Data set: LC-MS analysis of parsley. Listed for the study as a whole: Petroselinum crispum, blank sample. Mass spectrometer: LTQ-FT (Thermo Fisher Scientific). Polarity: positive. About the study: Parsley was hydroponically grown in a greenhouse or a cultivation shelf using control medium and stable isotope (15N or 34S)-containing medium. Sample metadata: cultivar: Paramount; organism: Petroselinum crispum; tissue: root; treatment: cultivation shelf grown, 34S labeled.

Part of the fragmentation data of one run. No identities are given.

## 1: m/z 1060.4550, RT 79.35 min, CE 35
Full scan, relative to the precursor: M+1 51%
406.223 (I=10.6) | 601.364 (I=10.3) | 619.261 (I=22.3) | 748.518 (I=19.9)
766.418 (I=31.3) | 895.602 (I=12.1) | 913.537 (I=21.0) | 1024.594 (I=12.5)
1041.618 (I=34.0) | 1042.619 (I=100.0)

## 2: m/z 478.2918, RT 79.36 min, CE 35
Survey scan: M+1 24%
245.307 (I=2.1) | 263.173 (I=3.6) | 337.419 (I=90.1) | 342.342 (I=1.4)
360.357 (I=1.4) | 417.334 (I=3.1) | 450.430 (I=1.3) | 460.270 (I=100.0)

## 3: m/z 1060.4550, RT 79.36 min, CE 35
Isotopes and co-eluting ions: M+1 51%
601.343 (I=13.0) | 619.361 (I=17.0) | 637.221 (I=10.4) | 748.343 (I=21.9)
766.335 (I=32.0) | 895.451 (I=15.1) | 913.496 (I=26.3) | 931.359 (I=10.5)
1024.505 (I=17.7) | 1042.495 (I=100.0)

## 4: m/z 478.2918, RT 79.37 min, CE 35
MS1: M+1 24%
263.254 (I=3.8) | 264.277 (I=1.3) | 332.292 (I=1.8) | 337.338 (I=77.2)
338.379 (I=19.0) | 342.417 (I=2.0) | 416.792 (I=1.4) | 417.397 (I=3.6)
460.358 (I=100.0) | 461.333 (I=23.6)

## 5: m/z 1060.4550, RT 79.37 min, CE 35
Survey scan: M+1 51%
619.373 (I=8.0) | 620.410 (I=10.3) | 749.497 (I=15.4) | 766.525 (I=12.6)
767.506 (I=16.6) | 896.586 (I=10.3) | 914.526 (I=18.9) | 932.414 (I=8.6)
1025.571 (I=18.1) | 1043.470 (I=100.0)

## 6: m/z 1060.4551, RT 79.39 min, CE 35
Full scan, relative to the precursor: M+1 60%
601.446 (I=14.6) | 619.214 (I=21.9) | 748.426 (I=19.7) | 766.415 (I=23.4)
895.575 (I=10.4) | 913.473 (I=19.5) | 931.485 (I=11.7) | 1024.639 (I=17.9)
1041.710 (I=34.6) | 1042.569 (I=100.0)

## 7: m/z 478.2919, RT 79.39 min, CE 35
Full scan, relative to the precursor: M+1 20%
154.946 (I=1.2) | 263.306 (I=4.4) | 306.347 (I=2.3) | 337.350 (I=78.1)
342.370 (I=1.3) | 417.054 (I=4.4) | 460.328 (I=100.0)

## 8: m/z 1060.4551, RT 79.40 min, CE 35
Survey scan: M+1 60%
601.357 (I=12.4) | 619.385 (I=16.0) | 748.362 (I=21.4) | 766.331 (I=30.4)
895.453 (I=12.4) | 913.462 (I=19.4) | 931.397 (I=11.9) | 1024.510 (I=16.1)
1042.509 (I=100.0) | 1043.503 (I=10.8)

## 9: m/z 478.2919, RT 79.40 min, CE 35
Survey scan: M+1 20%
245.282 (I=1.6) | 263.275 (I=4.6) | 264.330 (I=1.3) | 337.358 (I=87.7)
338.348 (I=28.5) | 360.346 (I=1.4) | 417.176 (I=5.2) | 418.339 (I=1.3)
460.280 (I=100.0) | 461.377 (I=36.8)

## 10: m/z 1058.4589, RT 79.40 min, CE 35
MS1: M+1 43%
617.262 (I=12.4) | 746.457 (I=14.5) | 748.427 (I=12.8) | 764.445 (I=21.6)
766.388 (I=14.3) | 893.443 (I=16.6) | 911.060 (I=14.7) | 1022.530 (I=17.7)
1039.938 (I=25.8) | 1040.595 (I=100.0)

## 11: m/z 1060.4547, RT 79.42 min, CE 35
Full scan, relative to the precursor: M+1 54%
406.257 (I=13.4) | 601.360 (I=14.6) | 619.292 (I=23.2) | 637.310 (I=10.5)
748.357 (I=26.0) | 766.433 (I=30.1) | 913.433 (I=18.6) | 1024.584 (I=24.5)
1041.753 (I=33.6) | 1042.573 (I=100.0)

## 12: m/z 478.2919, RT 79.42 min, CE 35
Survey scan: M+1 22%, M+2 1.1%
245.177 (I=2.0) | 263.312 (I=5.5) | 337.341 (I=80.1) | 416.769 (I=1.7)
417.400 (I=2.5) | 450.387 (I=1.0) | 460.260 (I=100.0)

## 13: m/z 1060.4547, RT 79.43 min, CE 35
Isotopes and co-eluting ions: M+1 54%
601.398 (I=15.0) | 619.292 (I=20.4) | 748.377 (I=21.5) | 766.359 (I=30.5)
895.440 (I=13.9) | 913.466 (I=21.8) | 931.334 (I=11.4) | 1024.531 (I=14.5)
1042.510 (I=100.0) | 1043.579 (I=10.3)

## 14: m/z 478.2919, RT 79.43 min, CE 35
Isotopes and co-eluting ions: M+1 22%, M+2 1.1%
245.202 (I=1.6) | 263.247 (I=4.2) | 306.328 (I=1.6) | 337.371 (I=74.8)
338.345 (I=14.2) | 417.211 (I=4.8) | 460.276 (I=100.0) | 461.294 (I=14.5)

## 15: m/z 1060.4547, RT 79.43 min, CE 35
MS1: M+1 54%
620.412 (I=11.6) | 748.351 (I=8.4) | 749.464 (I=13.5) | 766.478 (I=10.3)
767.471 (I=16.6) | 896.601 (I=9.0) | 914.508 (I=17.5) | 932.395 (I=10.9)
1025.676 (I=17.3) | 1043.473 (I=100.0)

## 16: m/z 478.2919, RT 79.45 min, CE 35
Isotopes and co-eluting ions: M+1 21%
245.224 (I=1.1) | 263.247 (I=5.3) | 337.351 (I=74.0) | 360.258 (I=1.1)
417.240 (I=5.3) | 460.287 (I=100.0)

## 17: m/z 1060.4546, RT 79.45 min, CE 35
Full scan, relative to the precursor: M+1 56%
601.439 (I=16.7) | 619.317 (I=23.6) | 748.463 (I=24.9) | 766.412 (I=35.0)
895.480 (I=14.1) | 913.555 (I=24.4) | 931.395 (I=13.1) | 1024.631 (I=18.5)
1041.652 (I=37.9) | 1042.580 (I=100.0)

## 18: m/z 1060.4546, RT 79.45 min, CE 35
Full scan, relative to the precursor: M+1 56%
601.319 (I=15.0) | 619.314 (I=15.6) | 637.388 (I=10.0) | 748.453 (I=24.6)
766.373 (I=31.2) | 895.492 (I=11.7) | 913.473 (I=20.0) | 931.336 (I=11.5)
1024.501 (I=20.5) | 1042.488 (I=100.0)

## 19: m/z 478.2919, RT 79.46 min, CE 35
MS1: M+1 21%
245.187 (I=2.3) | 263.294 (I=3.9) | 337.371 (I=83.6) | 417.255 (I=5.3)
418.227 (I=1.2) | 460.306 (I=100.0) | 461.276 (I=28.3)

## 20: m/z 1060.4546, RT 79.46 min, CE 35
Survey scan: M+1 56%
620.408 (I=11.2) | 749.481 (I=14.1) | 766.315 (I=9.6) | 767.387 (I=21.5)
896.454 (I=13.6) | 914.573 (I=18.3) | 932.496 (I=8.2) | 999.714 (I=8.0)
1025.538 (I=19.5) | 1043.504 (I=100.0)

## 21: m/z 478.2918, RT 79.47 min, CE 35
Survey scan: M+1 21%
245.262 (I=2.3) | 263.267 (I=4.0) | 337.314 (I=74.3) | 417.255 (I=2.5)
460.284 (I=100.0)

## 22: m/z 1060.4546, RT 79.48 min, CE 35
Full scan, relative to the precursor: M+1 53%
406.255 (I=13.5) | 601.479 (I=15.8) | 619.381 (I=19.6) | 748.386 (I=23.1)
766.367 (I=32.3) | 895.632 (I=13.5) | 913.504 (I=25.1) | 1024.603 (I=17.8)
1041.669 (I=38.1) | 1042.576 (I=100.0)

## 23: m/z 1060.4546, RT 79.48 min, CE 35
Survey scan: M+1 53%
601.352 (I=15.0) | 619.366 (I=21.4) | 748.425 (I=21.4) | 766.515 (I=31.9)
895.474 (I=14.6) | 913.464 (I=27.5) | 931.344 (I=13.2) | 1024.486 (I=19.5)
1042.517 (I=100.0) | 1043.485 (I=13.7)

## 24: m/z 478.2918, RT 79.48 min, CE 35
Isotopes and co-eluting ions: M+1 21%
154.969 (I=1.1) | 245.224 (I=2.0) | 263.228 (I=4.5) | 306.358 (I=1.9)
337.350 (I=78.9) | 338.391 (I=22.6) | 417.233 (I=3.8) | 418.132 (I=1.1)
460.264 (I=100.0) | 461.286 (I=36.6)

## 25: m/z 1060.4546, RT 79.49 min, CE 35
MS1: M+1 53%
602.500 (I=9.8) | 620.419 (I=10.6) | 749.384 (I=14.2) | 766.575 (I=12.8)
767.507 (I=19.7) | 896.538 (I=10.1) | 914.498 (I=19.1) | 932.479 (I=8.4)
1025.479 (I=16.6) | 1043.525 (I=100.0)

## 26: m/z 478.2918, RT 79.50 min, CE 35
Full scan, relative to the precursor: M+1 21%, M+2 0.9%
306.370 (I=2.1) | 337.305 (I=75.4) | 417.365 (I=3.5) | 460.281 (I=100.0)

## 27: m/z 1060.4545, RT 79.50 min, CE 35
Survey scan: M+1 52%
601.347 (I=18.1) | 619.434 (I=26.3) | 748.464 (I=26.9) | 766.435 (I=29.6)
895.554 (I=17.3) | 913.554 (I=21.0) | 931.284 (I=14.2) | 1024.581 (I=18.5)
1041.660 (I=43.2) | 1042.554 (I=100.0)

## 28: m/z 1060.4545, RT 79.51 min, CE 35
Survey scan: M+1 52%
601.324 (I=13.1) | 619.343 (I=16.1) | 748.379 (I=20.4) | 766.328 (I=29.5)
895.439 (I=13.4) | 913.450 (I=21.1) | 931.330 (I=11.8) | 1024.586 (I=17.3)
1042.540 (I=100.0) | 1043.507 (I=12.4)

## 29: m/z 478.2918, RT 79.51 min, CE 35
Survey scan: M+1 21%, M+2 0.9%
245.301 (I=1.9) | 263.242 (I=3.6) | 306.352 (I=1.6) | 337.373 (I=84.7)
417.190 (I=4.5) | 460.278 (I=100.0) | 461.295 (I=26.4)

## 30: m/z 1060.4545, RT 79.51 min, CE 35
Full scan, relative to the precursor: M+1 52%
602.407 (I=8.2) | 620.372 (I=12.7) | 748.431 (I=9.7) | 749.467 (I=14.7)
766.391 (I=12.5) | 767.351 (I=19.1) | 896.543 (I=10.9) | 914.510 (I=19.8)
1025.584 (I=15.8) | 1043.528 (I=100.0)

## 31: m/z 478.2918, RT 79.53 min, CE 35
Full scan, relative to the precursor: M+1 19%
245.301 (I=2.2) | 263.296 (I=5.1) | 337.404 (I=78.2) | 417.219 (I=5.7)
460.338 (I=100.0)

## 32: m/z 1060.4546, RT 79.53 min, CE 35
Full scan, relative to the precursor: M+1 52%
406.303 (I=12.0) | 601.212 (I=16.5) | 619.307 (I=23.4) | 748.398 (I=26.0)
766.402 (I=30.5) | 895.544 (I=14.2) | 913.558 (I=25.5) | 1024.621 (I=19.8)
1041.744 (I=42.1) | 1042.536 (I=100.0)

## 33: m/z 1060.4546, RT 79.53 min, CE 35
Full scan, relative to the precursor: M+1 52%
601.383 (I=13.1) | 619.432 (I=19.8) | 637.380 (I=14.1) | 748.442 (I=23.9)
766.318 (I=33.2) | 895.432 (I=12.7) | 913.482 (I=23.2) | 931.383 (I=14.0)
1024.516 (I=19.1) | 1042.541 (I=100.0)

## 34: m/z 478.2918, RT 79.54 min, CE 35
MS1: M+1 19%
245.299 (I=1.8) | 263.174 (I=3.4) | 337.371 (I=74.9) | 338.381 (I=14.8)
417.199 (I=4.7) | 418.197 (I=1.1) | 460.274 (I=100.0) | 461.277 (I=21.3)

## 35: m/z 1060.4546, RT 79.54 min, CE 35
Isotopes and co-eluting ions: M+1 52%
602.384 (I=7.6) | 620.385 (I=10.1) | 749.528 (I=14.2) | 766.313 (I=9.0)
767.426 (I=21.8) | 896.529 (I=9.8) | 914.581 (I=16.1) | 932.324 (I=10.2)
1025.470 (I=17.6) | 1043.459 (I=100.0)

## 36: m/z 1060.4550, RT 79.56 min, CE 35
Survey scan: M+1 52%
343.172 (I=10.0) | 601.349 (I=15.1) | 619.377 (I=20.9) | 748.418 (I=23.0)
766.446 (I=29.8) | 895.511 (I=12.2) | 913.566 (I=23.3) | 1024.554 (I=21.2)
1041.620 (I=30.6) | 1042.625 (I=100.0)

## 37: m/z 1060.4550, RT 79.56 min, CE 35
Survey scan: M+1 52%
601.386 (I=15.3) | 619.280 (I=20.2) | 748.368 (I=20.7) | 766.356 (I=33.8)
895.514 (I=12.6) | 913.540 (I=20.3) | 931.387 (I=10.5) | 1024.512 (I=17.1)
1042.519 (I=100.0) | 1043.620 (I=9.5)

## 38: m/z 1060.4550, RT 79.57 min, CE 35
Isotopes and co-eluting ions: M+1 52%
619.476 (I=8.4) | 620.377 (I=10.7) | 749.344 (I=14.3) | 766.528 (I=15.1)
767.441 (I=21.9) | 896.585 (I=10.7) | 914.509 (I=23.0) | 932.413 (I=7.6)
1025.511 (I=18.2) | 1043.491 (I=100.0)

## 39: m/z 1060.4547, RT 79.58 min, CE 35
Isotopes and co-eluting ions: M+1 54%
406.358 (I=12.8) | 601.347 (I=15.1) | 619.404 (I=23.3) | 748.402 (I=21.8)
766.387 (I=34.7) | 895.551 (I=13.5) | 913.511 (I=27.4) | 1024.540 (I=20.2)
1041.692 (I=42.2) | 1042.572 (I=100.0)

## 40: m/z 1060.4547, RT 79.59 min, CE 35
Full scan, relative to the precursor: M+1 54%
601.346 (I=12.2) | 619.303 (I=18.9) | 748.395 (I=25.8) | 766.310 (I=34.8)
895.453 (I=13.1) | 913.491 (I=23.5) | 931.386 (I=12.3) | 1024.552 (I=19.2)
1042.545 (I=100.0) | 1043.528 (I=11.1)

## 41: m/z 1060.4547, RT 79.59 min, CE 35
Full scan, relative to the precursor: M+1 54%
620.374 (I=9.8) | 748.433 (I=8.5) | 749.443 (I=14.0) | 766.395 (I=10.3)
767.454 (I=22.3) | 896.481 (I=9.2) | 914.486 (I=16.6) | 932.365 (I=7.9)
1025.494 (I=14.9) | 1043.456 (I=100.0)

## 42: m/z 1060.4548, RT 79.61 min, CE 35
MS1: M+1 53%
343.148 (I=10.3) | 601.405 (I=16.4) | 619.278 (I=24.2) | 748.381 (I=27.6)
766.380 (I=27.2) | 895.487 (I=11.3) | 913.555 (I=28.6) | 1024.559 (I=22.1)
1041.710 (I=45.4) | 1042.640 (I=100.0)

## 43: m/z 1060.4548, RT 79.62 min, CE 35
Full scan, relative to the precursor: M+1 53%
601.362 (I=13.1) | 619.285 (I=16.0) | 748.367 (I=23.6) | 766.335 (I=31.7)
895.465 (I=12.9) | 913.499 (I=20.7) | 931.478 (I=11.6) | 1024.527 (I=15.4)
1042.494 (I=100.0) | 1043.617 (I=17.3)

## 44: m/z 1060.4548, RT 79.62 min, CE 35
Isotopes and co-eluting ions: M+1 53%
619.312 (I=11.2) | 620.439 (I=10.6) | 748.551 (I=8.8) | 749.544 (I=13.5)
766.371 (I=12.3) | 767.350 (I=23.6) | 896.512 (I=9.2) | 914.523 (I=17.6)
1025.551 (I=19.8) | 1043.513 (I=100.0)

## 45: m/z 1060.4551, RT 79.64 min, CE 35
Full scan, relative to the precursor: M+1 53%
619.245 (I=25.8) | 637.452 (I=11.4) | 748.414 (I=26.6) | 766.346 (I=41.0)
895.497 (I=16.1) | 913.501 (I=33.1) | 931.359 (I=12.1) | 1024.680 (I=21.1)
1041.688 (I=45.1) | 1042.568 (I=100.0)

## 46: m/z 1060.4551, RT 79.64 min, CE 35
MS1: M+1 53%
601.364 (I=13.1) | 619.451 (I=19.8) | 637.475 (I=9.9) | 748.372 (I=20.9)
766.351 (I=31.0) | 895.663 (I=11.3) | 913.443 (I=24.5) | 1024.511 (I=18.6)
1042.521 (I=100.0) | 1043.528 (I=10.2)

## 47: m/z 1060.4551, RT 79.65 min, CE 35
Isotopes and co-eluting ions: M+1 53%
602.397 (I=9.1) | 749.357 (I=17.9) | 766.466 (I=11.9) | 767.428 (I=19.5)
896.516 (I=9.8) | 914.504 (I=18.2) | 932.470 (I=9.9) | 1025.494 (I=21.5)
1043.530 (I=100.0) | 1044.476 (I=9.6)

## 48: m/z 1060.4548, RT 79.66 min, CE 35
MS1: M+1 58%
601.417 (I=14.4) | 619.276 (I=27.8) | 748.393 (I=25.7) | 766.416 (I=33.3)
895.562 (I=14.8) | 913.560 (I=24.9) | 931.448 (I=10.9) | 1024.529 (I=22.4)
1041.711 (I=37.8) | 1042.557 (I=100.0)

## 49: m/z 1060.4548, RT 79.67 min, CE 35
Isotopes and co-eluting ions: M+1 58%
601.359 (I=14.5) | 619.328 (I=16.9) | 748.392 (I=21.2) | 766.310 (I=31.6)
895.511 (I=13.5) | 913.504 (I=24.8) | 931.308 (I=11.3) | 1024.544 (I=17.9)
1042.510 (I=100.0) | 1043.503 (I=15.3)

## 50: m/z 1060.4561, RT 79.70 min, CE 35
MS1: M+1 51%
601.324 (I=14.9) | 619.417 (I=19.0) | 748.448 (I=19.0) | 766.256 (I=37.9)
895.611 (I=11.5) | 913.478 (I=33.6) | 931.411 (I=10.7) | 1024.615 (I=18.7)
1041.656 (I=36.8) | 1042.603 (I=100.0)

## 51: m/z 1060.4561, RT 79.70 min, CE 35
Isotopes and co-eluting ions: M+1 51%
601.352 (I=12.8) | 619.311 (I=19.8) | 748.336 (I=21.7) | 766.360 (I=28.7)
895.447 (I=12.4) | 913.473 (I=21.7) | 931.405 (I=11.2) | 1024.555 (I=19.6)
1042.535 (I=100.0) | 1043.511 (I=10.9)

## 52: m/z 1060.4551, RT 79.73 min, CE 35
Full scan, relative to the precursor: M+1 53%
601.423 (I=20.9) | 619.360 (I=26.0) | 637.252 (I=12.5) | 748.451 (I=23.3)
766.402 (I=29.3) | 895.611 (I=12.4) | 913.619 (I=24.7) | 1024.652 (I=20.4)
1041.656 (I=35.1) | 1042.506 (I=100.0)

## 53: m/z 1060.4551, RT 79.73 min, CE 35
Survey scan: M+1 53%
601.343 (I=14.4) | 619.348 (I=20.9) | 748.395 (I=25.8) | 766.396 (I=32.5)
895.457 (I=11.4) | 913.505 (I=20.8) | 931.314 (I=13.4) | 1024.518 (I=18.5)
1042.533 (I=100.0) | 1043.652 (I=9.7)

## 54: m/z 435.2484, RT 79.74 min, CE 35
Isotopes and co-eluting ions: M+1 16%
156.038 (I=4.3) | 289.214 (I=5.2) | 306.224 (I=13.4) | 358.264 (I=4.3)
386.361 (I=14.1) | 390.362 (I=5.8) | 399.292 (I=6.3) | 403.327 (I=100.0)
417.276 (I=22.8) | 418.305 (I=4.8)

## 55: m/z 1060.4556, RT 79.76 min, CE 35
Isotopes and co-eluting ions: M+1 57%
601.291 (I=11.3) | 619.378 (I=15.7) | 748.370 (I=20.9) | 766.440 (I=24.0)
895.579 (I=13.5) | 913.488 (I=28.3) | 1023.922 (I=11.7) | 1024.656 (I=16.9)
1041.664 (I=38.2) | 1042.675 (I=100.0)

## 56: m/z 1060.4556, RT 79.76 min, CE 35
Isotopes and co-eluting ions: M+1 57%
601.332 (I=11.1) | 619.380 (I=16.5) | 748.386 (I=21.1) | 766.372 (I=30.7)
895.467 (I=13.4) | 913.430 (I=23.2) | 931.387 (I=9.7) | 1024.492 (I=18.8)
1042.517 (I=100.0) | 1043.590 (I=8.9)

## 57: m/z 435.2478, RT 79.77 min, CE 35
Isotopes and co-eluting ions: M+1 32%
156.121 (I=4.5) | 289.211 (I=4.7) | 306.235 (I=11.4) | 358.258 (I=4.9)
386.292 (I=15.1) | 390.310 (I=6.5) | 399.372 (I=6.5) | 403.311 (I=100.0)
417.341 (I=20.6) | 418.278 (I=4.3)

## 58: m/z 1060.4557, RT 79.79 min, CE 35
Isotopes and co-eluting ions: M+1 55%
406.237 (I=12.0) | 601.375 (I=12.3) | 619.261 (I=25.4) | 748.460 (I=28.1)
766.296 (I=36.4) | 895.570 (I=13.0) | 913.579 (I=21.2) | 1024.551 (I=21.9)
1041.636 (I=38.5) | 1042.535 (I=100.0)

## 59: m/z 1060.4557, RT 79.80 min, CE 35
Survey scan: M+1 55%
601.259 (I=11.7) | 619.328 (I=20.4) | 748.341 (I=21.4) | 766.328 (I=32.4)
895.484 (I=13.2) | 913.530 (I=18.9) | 931.294 (I=11.0) | 1024.502 (I=18.0)
1042.461 (I=100.0) | 1043.548 (I=14.0)

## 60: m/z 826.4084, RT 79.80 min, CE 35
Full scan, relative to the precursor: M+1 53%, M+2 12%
274.148 (I=4.3) | 533.374 (I=5.8) | 679.307 (I=45.2) | 697.388 (I=4.1)
705.613 (I=3.9) | 733.484 (I=4.3) | 790.330 (I=12.9) | 793.602 (I=17.0)
794.676 (I=7.9) | 808.243 (I=100.0)

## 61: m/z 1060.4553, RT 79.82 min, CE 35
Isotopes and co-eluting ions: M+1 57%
601.400 (I=14.4) | 619.382 (I=15.6) | 748.490 (I=24.5) | 766.410 (I=25.1)
912.874 (I=13.7) | 913.601 (I=16.4) | 931.350 (I=14.0) | 1024.534 (I=18.3)
1041.608 (I=33.0) | 1042.635 (I=100.0)

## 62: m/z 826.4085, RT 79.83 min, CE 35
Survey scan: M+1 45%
274.015 (I=9.9) | 533.189 (I=5.5) | 679.371 (I=28.2) | 697.542 (I=5.1)
733.258 (I=6.6) | 790.382 (I=6.7) | 793.633 (I=15.4) | 794.640 (I=7.2)
807.464 (I=21.3) | 808.512 (I=100.0)

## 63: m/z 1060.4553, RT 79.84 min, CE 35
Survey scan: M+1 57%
601.319 (I=14.1) | 619.392 (I=13.8) | 637.243 (I=12.3) | 748.416 (I=19.3)
766.302 (I=30.3) | 895.477 (I=13.7) | 913.470 (I=25.3) | 1024.513 (I=19.6)
1042.541 (I=100.0) | 1043.547 (I=16.3)

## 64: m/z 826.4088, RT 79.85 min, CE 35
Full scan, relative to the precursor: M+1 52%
533.728 (I=4.3) | 646.165 (I=5.4) | 678.678 (I=4.0) | 679.408 (I=19.6)
697.380 (I=6.0) | 733.405 (I=8.3) | 793.570 (I=14.6) | 794.672 (I=9.6)
807.407 (I=18.5) | 808.487 (I=100.0)

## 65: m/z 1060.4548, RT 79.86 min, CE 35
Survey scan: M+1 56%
406.239 (I=15.2) | 601.293 (I=16.8) | 619.385 (I=14.9) | 748.412 (I=16.6)
766.432 (I=30.7) | 895.600 (I=15.0) | 913.369 (I=25.0) | 1024.588 (I=15.7)
1041.548 (I=35.1) | 1042.637 (I=100.0)

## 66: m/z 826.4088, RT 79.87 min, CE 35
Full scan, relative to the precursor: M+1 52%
274.111 (I=13.7) | 533.303 (I=4.9) | 679.398 (I=24.3) | 680.330 (I=10.2)
697.397 (I=13.6) | 790.462 (I=4.9) | 794.604 (I=7.0) | 795.586 (I=4.7)
808.312 (I=100.0) | 809.505 (I=33.4)

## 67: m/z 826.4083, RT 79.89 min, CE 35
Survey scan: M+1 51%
274.060 (I=9.8) | 533.408 (I=8.4) | 631.805 (I=3.5) | 679.382 (I=26.0)
733.506 (I=5.0) | 790.336 (I=7.9) | 793.509 (I=17.2) | 794.370 (I=9.0)
807.513 (I=21.0) | 808.441 (I=100.0)

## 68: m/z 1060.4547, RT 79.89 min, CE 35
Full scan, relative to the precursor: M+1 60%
601.404 (I=16.4) | 619.444 (I=23.7) | 748.415 (I=22.8) | 766.466 (I=27.3)
895.462 (I=18.1) | 913.526 (I=33.8) | 931.525 (I=13.5) | 1024.642 (I=26.0)
1041.527 (I=39.7) | 1042.644 (I=100.0)

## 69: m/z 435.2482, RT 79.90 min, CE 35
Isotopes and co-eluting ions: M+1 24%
156.066 (I=4.9) | 289.211 (I=5.1) | 306.235 (I=13.9) | 358.263 (I=5.9)
386.350 (I=13.7) | 390.340 (I=5.6) | 399.375 (I=4.2) | 403.307 (I=100.0)
417.335 (I=17.0) | 418.328 (I=4.7)

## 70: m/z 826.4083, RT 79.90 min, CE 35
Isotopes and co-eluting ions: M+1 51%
274.083 (I=16.4) | 679.378 (I=32.3) | 680.371 (I=9.3) | 697.195 (I=6.6)
733.624 (I=9.4) | 790.478 (I=7.6) | 794.722 (I=7.7) | 807.759 (I=11.0)
808.393 (I=100.0) | 809.388 (I=33.9)

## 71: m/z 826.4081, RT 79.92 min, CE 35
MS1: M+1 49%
274.180 (I=7.9) | 637.542 (I=4.8) | 661.436 (I=4.0) | 679.437 (I=22.5)
733.368 (I=5.5) | 790.416 (I=12.9) | 793.513 (I=18.3) | 794.644 (I=4.6)
807.498 (I=18.4) | 808.478 (I=100.0)

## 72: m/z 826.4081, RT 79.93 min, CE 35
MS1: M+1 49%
274.057 (I=12.9) | 533.378 (I=3.5) | 679.397 (I=14.9) | 680.471 (I=7.4)
697.486 (I=7.6) | 790.507 (I=9.8) | 791.534 (I=5.9) | 794.457 (I=5.4)
808.339 (I=100.0) | 809.463 (I=30.0)

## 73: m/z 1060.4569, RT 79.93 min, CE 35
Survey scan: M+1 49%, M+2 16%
406.324 (I=10.2) | 619.460 (I=20.6) | 748.595 (I=17.5) | 765.799 (I=9.6)
766.534 (I=22.2) | 895.525 (I=18.1) | 913.616 (I=18.0) | 1024.614 (I=10.0)
1041.622 (I=41.4) | 1042.584 (I=100.0)

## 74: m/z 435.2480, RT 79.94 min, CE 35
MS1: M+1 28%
155.992 (I=5.4) | 239.112 (I=4.7) | 289.265 (I=6.2) | 306.328 (I=15.2)
358.298 (I=4.8) | 386.358 (I=15.1) | 390.265 (I=6.5) | 399.306 (I=6.5)
403.311 (I=100.0) | 417.309 (I=15.5)

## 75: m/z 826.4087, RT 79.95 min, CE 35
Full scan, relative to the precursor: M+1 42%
274.085 (I=17.5) | 533.515 (I=8.6) | 679.139 (I=17.1) | 679.759 (I=6.4)
697.234 (I=7.4) | 790.515 (I=11.7) | 793.638 (I=23.8) | 794.358 (I=7.2)
807.673 (I=29.8) | 808.467 (I=100.0)

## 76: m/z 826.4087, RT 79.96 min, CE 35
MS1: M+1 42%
274.074 (I=17.1) | 679.288 (I=19.4) | 680.466 (I=9.6) | 705.605 (I=5.3)
733.505 (I=5.8) | 766.258 (I=5.1) | 790.868 (I=8.8) | 794.582 (I=10.4)
808.365 (I=100.0) | 809.443 (I=40.6)

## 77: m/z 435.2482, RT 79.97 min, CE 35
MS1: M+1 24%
156.041 (I=4.7) | 267.134 (I=4.4) | 289.310 (I=6.8) | 306.285 (I=11.9)
358.366 (I=5.4) | 386.288 (I=15.3) | 390.393 (I=4.5) | 399.301 (I=7.5)
403.309 (I=100.0) | 417.341 (I=21.4)

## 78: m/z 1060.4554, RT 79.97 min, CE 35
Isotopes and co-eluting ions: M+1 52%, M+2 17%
601.437 (I=23.0) | 619.347 (I=23.7) | 637.395 (I=13.3) | 748.624 (I=14.6)
766.372 (I=24.7) | 895.548 (I=13.3) | 913.583 (I=26.2) | 1024.645 (I=17.6)
1041.651 (I=43.4) | 1042.566 (I=100.0)

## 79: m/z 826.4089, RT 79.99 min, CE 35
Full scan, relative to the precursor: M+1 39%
274.191 (I=14.5) | 533.373 (I=4.3) | 679.320 (I=27.0) | 733.392 (I=4.2)
751.418 (I=3.7) | 790.503 (I=5.1) | 793.608 (I=13.9) | 794.640 (I=8.1)
807.617 (I=30.2) | 808.505 (I=100.0)

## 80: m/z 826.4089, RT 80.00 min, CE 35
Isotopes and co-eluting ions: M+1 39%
274.129 (I=16.1) | 499.366 (I=6.8) | 679.408 (I=54.2) | 680.415 (I=24.0)
790.535 (I=11.0) | 794.028 (I=7.6) | 794.684 (I=9.3) | 795.601 (I=9.4)
808.405 (I=100.0) | 809.321 (I=53.0)

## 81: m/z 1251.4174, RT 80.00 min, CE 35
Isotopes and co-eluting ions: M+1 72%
864.752 (I=72.7) | 904.672 (I=87.4) | 914.444 (I=34.0) | 999.599 (I=25.1)
1058.915 (I=61.2) | 1068.705 (I=44.6) | 1103.554 (I=27.9) | 1115.044 (I=54.9)
1121.557 (I=100.0) | 1233.390 (I=91.6)

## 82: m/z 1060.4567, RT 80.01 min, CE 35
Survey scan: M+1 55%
343.270 (I=15.0) | 601.330 (I=14.9) | 619.377 (I=17.2) | 748.414 (I=21.0)
766.304 (I=27.4) | 895.439 (I=15.8) | 913.526 (I=25.8) | 1024.510 (I=24.9)
1041.603 (I=49.5) | 1042.509 (I=100.0)

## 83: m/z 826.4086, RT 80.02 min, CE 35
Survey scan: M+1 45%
274.212 (I=17.7) | 533.363 (I=7.9) | 679.419 (I=25.3) | 697.404 (I=7.0)
789.547 (I=7.5) | 790.412 (I=14.9) | 793.523 (I=33.3) | 794.704 (I=18.3)
807.745 (I=36.9) | 808.431 (I=100.0)

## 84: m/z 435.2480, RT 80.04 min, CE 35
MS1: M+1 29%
267.110 (I=4.5) | 289.308 (I=3.8) | 306.226 (I=11.7) | 386.297 (I=11.8)
399.331 (I=7.2) | 400.392 (I=5.8) | 403.331 (I=100.0) | 416.442 (I=4.9)
417.305 (I=21.9) | 418.303 (I=3.9)

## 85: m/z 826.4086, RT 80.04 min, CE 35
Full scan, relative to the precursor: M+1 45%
274.101 (I=13.1) | 553.278 (I=5.6) | 679.211 (I=29.3) | 680.534 (I=14.3)
697.507 (I=9.7) | 734.603 (I=6.7) | 794.557 (I=21.6) | 808.383 (I=100.0)
809.341 (I=38.3) | 810.010 (I=6.7)

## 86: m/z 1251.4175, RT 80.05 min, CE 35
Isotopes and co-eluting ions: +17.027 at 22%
588.666 (I=25.8) | 936.402 (I=50.9) | 985.420 (I=28.8) | 1011.781 (I=40.5)
1113.544 (I=34.6) | 1182.139 (I=68.5) | 1190.609 (I=87.2) | 1232.710 (I=100.0)

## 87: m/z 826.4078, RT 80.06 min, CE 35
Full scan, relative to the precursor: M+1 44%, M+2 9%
645.595 (I=13.9) | 679.655 (I=27.0) | 695.712 (I=12.7) | 697.310 (I=21.5)
760.880 (I=9.3) | 789.824 (I=11.1) | 793.473 (I=85.4) | 794.736 (I=25.2)
807.759 (I=82.7) | 808.587 (I=100.0)

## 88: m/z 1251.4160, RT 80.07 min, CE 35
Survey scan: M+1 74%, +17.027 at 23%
784.575 (I=36.2) | 888.424 (I=43.7) | 1052.772 (I=34.2) | 1089.315 (I=64.6)
1121.296 (I=40.3) | 1151.729 (I=42.5) | 1175.724 (I=47.9) | 1182.104 (I=100.0)
1212.553 (I=34.2) | 1232.369 (I=20.4)

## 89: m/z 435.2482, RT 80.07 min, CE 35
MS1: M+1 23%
239.179 (I=3.8) | 266.969 (I=4.2) | 306.235 (I=8.1) | 386.219 (I=13.3)
390.331 (I=3.9) | 399.317 (I=9.0) | 400.400 (I=6.1) | 403.325 (I=100.0)
417.249 (I=29.9) | 418.287 (I=4.7)

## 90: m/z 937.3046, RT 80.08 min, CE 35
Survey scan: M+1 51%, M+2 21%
806.637 (I=29.1) | 807.714 (I=64.0) | 816.273 (I=48.8) | 817.286 (I=34.0)
864.626 (I=85.5) | 892.709 (I=49.0) | 893.961 (I=29.9) | 918.634 (I=100.0)
919.613 (I=33.2) | 928.368 (I=37.9)

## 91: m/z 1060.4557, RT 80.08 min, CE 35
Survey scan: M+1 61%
406.359 (I=19.1) | 619.435 (I=20.6) | 748.579 (I=25.6) | 766.235 (I=23.0)
895.510 (I=13.5) | 913.643 (I=17.7) | 1023.976 (I=12.6) | 1024.692 (I=18.2)
1041.685 (I=37.5) | 1042.544 (I=100.0)

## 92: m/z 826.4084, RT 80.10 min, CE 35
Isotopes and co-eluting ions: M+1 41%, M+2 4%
274.088 (I=6.5) | 628.387 (I=6.6) | 679.343 (I=14.3) | 696.565 (I=8.3)
697.455 (I=16.6) | 751.858 (I=7.3) | 793.533 (I=56.7) | 794.507 (I=47.6)
807.595 (I=28.8) | 808.480 (I=100.0)

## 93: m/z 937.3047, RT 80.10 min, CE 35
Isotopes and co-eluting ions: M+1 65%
675.348 (I=19.9) | 694.494 (I=18.2) | 798.986 (I=36.2) | 807.565 (I=40.0)
808.462 (I=21.0) | 864.751 (I=17.8) | 865.657 (I=20.1) | 892.701 (I=29.6)
918.706 (I=100.0) | 919.612 (I=39.4)

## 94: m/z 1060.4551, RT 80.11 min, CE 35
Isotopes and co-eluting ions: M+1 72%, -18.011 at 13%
601.426 (I=11.8) | 619.353 (I=11.3) | 748.368 (I=14.9) | 766.444 (I=20.9)
895.462 (I=17.3) | 913.575 (I=25.1) | 1023.519 (I=11.5) | 1024.515 (I=21.2)
1041.395 (I=17.8) | 1042.554 (I=100.0)

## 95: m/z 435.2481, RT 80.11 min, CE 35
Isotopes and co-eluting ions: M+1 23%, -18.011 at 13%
239.187 (I=5.2) | 267.222 (I=4.0) | 289.250 (I=2.8) | 306.192 (I=6.0)
386.306 (I=8.8) | 399.381 (I=9.5) | 400.409 (I=5.0) | 403.328 (I=100.0)
417.223 (I=31.2) | 418.261 (I=5.0)

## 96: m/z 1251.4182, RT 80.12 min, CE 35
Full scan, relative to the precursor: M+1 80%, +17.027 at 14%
594.390 (I=61.1) | 626.478 (I=37.9) | 789.332 (I=42.5) | 847.565 (I=76.4)
926.658 (I=53.1) | 1011.239 (I=100.0) | 1050.619 (I=38.8) | 1177.915 (I=41.5)
1203.030 (I=58.2) | 1218.272 (I=38.7)

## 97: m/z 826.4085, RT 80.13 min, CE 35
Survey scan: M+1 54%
517.304 (I=6.5) | 628.477 (I=7.8) | 679.476 (I=24.2) | 688.466 (I=8.2)
697.349 (I=21.0) | 790.490 (I=17.5) | 793.592 (I=100.0) | 794.603 (I=61.3)
807.545 (I=39.6) | 808.593 (I=89.8)

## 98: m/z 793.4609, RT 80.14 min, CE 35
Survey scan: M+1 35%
407.425 (I=2.4) | 409.418 (I=32.7) | 423.409 (I=6.6) | 439.341 (I=15.0)
550.727 (I=1.2) | 731.598 (I=1.7) | 761.505 (I=100.0) | 762.275 (I=1.4)
774.770 (I=1.9) | 775.693 (I=3.1)

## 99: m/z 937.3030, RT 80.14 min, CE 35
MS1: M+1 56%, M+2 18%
653.194 (I=27.3) | 724.674 (I=50.5) | 741.799 (I=30.5) | 799.755 (I=61.0)
807.444 (I=92.1) | 808.879 (I=49.1) | 816.302 (I=45.8) | 901.666 (I=28.6)
918.605 (I=79.9) | 919.582 (I=100.0)

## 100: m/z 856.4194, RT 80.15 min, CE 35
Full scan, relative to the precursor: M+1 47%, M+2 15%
547.462 (I=16.1) | 677.672 (I=7.1) | 695.592 (I=25.3) | 709.519 (I=8.4)
726.329 (I=2.9) | 727.459 (I=21.1) | 781.575 (I=10.3) | 824.469 (I=3.3)
837.537 (I=17.0) | 838.493 (I=100.0)
